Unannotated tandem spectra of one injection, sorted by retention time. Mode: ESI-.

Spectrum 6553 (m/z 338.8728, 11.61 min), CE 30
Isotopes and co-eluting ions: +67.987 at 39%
• 130.8893 | 100

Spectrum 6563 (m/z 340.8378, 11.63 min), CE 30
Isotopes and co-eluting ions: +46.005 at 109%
• 103.8284 | 100

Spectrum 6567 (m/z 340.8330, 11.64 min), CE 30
• 213.1896 | 100

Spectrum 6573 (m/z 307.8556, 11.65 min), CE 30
• 101.9524 | 100

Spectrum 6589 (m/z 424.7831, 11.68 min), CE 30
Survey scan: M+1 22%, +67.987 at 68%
• 206.8535 | 100

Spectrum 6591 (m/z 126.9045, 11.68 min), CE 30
• 126.9034 | 100

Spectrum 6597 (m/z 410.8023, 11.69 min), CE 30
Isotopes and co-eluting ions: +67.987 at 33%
• 152.8941 | 100

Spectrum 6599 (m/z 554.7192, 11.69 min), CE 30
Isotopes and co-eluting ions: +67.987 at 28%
• 308.8087 | 100

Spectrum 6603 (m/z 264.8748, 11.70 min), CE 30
• 152.8942 | 100

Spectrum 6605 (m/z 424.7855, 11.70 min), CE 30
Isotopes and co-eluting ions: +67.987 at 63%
• 206.8512 | 100
• 250.8397 | 31
• 268.8503 | 56

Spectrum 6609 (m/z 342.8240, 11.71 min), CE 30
• 152.8945 | 100
• 208.8404 | 30

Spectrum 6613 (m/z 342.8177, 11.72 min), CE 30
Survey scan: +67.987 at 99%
• 152.8949 | 100

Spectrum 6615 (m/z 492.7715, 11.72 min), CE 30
• 308.8047 | 100

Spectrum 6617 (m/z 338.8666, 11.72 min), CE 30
• 102.9493 | 89
• 130.8882 | 100

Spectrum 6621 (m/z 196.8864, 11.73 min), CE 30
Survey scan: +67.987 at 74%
• 152.8947 | 100

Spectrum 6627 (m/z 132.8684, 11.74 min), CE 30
• 117.4941 | 100

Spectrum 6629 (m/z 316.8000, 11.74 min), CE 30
• 126.8800 | 100

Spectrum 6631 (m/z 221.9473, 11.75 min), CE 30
• 101.9409 | 100

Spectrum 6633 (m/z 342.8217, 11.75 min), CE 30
• 152.8931 | 100

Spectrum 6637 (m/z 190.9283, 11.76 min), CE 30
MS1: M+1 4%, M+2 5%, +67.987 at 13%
• 100.9345 | 24
• 102.9485 | 100

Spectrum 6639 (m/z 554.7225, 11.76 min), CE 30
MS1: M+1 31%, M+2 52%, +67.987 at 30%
• 542.4559 | 100

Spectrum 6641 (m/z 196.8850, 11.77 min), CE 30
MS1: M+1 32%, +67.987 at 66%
• 152.8952 | 100

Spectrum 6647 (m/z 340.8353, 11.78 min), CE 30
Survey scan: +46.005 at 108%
• 152.8952 | 100

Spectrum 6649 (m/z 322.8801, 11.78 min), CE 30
• 102.9482 | 100

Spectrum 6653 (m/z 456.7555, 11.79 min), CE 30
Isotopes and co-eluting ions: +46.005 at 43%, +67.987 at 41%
• 190.8726 | 100

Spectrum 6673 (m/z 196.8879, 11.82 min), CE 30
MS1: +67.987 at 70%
• 152.8945 | 100

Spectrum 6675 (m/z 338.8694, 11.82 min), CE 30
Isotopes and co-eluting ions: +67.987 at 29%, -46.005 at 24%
• 130.8897 | 100

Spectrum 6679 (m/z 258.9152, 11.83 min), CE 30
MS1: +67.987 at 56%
• 102.9478 | 100

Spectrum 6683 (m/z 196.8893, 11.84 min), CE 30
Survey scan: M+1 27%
• 152.8951 | 100

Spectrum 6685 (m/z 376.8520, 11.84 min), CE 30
• 157.5411 | 26
• 174.8780 | 100
• 218.8660 | 73
• 240.8130 | 85
• 356.4966 | 25

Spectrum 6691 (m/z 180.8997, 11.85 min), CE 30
• 151.9713 | 100

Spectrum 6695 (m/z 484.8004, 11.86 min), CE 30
• 146.9398 | 100
• 174.8755 | 91
• 218.8686 | 86

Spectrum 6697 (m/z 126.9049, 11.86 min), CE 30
• 126.9057 | 100

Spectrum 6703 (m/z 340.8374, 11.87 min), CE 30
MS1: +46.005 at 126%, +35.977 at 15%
• 206.8481 | 100

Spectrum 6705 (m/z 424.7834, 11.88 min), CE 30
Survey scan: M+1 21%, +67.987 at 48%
• 268.8477 | 100

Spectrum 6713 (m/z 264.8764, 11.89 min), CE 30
• 152.8941 | 100
• 164.3421 | 34

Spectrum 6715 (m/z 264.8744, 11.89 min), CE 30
• 152.9035 | 100

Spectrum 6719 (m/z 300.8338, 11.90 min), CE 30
• 166.8477 | 100
• 218.5175 | 35

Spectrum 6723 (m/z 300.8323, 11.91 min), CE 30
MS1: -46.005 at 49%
• 166.8491 | 100

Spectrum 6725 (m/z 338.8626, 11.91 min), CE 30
• 102.9484 | 100

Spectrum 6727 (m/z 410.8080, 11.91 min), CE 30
• 123.9324 | 100

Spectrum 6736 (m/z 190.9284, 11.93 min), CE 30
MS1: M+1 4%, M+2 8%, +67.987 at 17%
• 100.9333 | 39
• 102.9481 | 100

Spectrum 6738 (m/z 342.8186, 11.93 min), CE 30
• 152.8943 | 100

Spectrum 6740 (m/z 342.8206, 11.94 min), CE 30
• 242.8351 | 100

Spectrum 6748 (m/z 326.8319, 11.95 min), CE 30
• 102.9494 | 39
• 136.9090 | 100
• 146.9367 | 44

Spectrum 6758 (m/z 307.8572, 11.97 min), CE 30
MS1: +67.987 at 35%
• 129.8814 | 100

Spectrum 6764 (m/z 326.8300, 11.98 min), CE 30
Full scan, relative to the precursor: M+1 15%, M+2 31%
• 102.9489 | 100

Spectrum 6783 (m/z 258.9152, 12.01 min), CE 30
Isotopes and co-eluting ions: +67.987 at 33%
• 102.9477 | 100

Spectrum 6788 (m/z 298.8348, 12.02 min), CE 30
• 126.9054 | 100

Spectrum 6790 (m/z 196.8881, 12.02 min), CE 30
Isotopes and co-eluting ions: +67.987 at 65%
• 152.8951 | 100

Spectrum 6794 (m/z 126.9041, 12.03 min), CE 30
• 126.9047 | 100

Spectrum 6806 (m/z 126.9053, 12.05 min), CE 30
• 126.9053 | 100

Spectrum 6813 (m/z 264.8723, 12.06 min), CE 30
• 152.8942 | 100
• 152.9049 | 62

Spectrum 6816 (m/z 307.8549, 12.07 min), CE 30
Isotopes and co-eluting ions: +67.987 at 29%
• 173.8694 | 100
• 267.7400 | 30

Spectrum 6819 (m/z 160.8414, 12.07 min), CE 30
• 143.8892 | 100

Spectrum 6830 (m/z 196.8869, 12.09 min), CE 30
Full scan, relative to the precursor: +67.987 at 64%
• 152.8966 | 100

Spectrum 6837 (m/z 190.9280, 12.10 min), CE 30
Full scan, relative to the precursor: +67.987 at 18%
• 102.9484 | 100

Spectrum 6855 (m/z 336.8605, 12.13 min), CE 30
• 102.9479 | 100

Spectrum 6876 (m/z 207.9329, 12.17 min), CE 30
• 118.2458 | 100

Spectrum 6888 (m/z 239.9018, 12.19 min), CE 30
• 202.5574 | 100

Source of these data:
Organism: Ipomoea batatas
Instrument: Shimadzu LCMS-9030
Run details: extract: 80% methanol; material: leaves; method: reversed-phase C18, negative mode, Shimadzu LCMS-9030 qTOF; strain: Jane; number: 3
Title: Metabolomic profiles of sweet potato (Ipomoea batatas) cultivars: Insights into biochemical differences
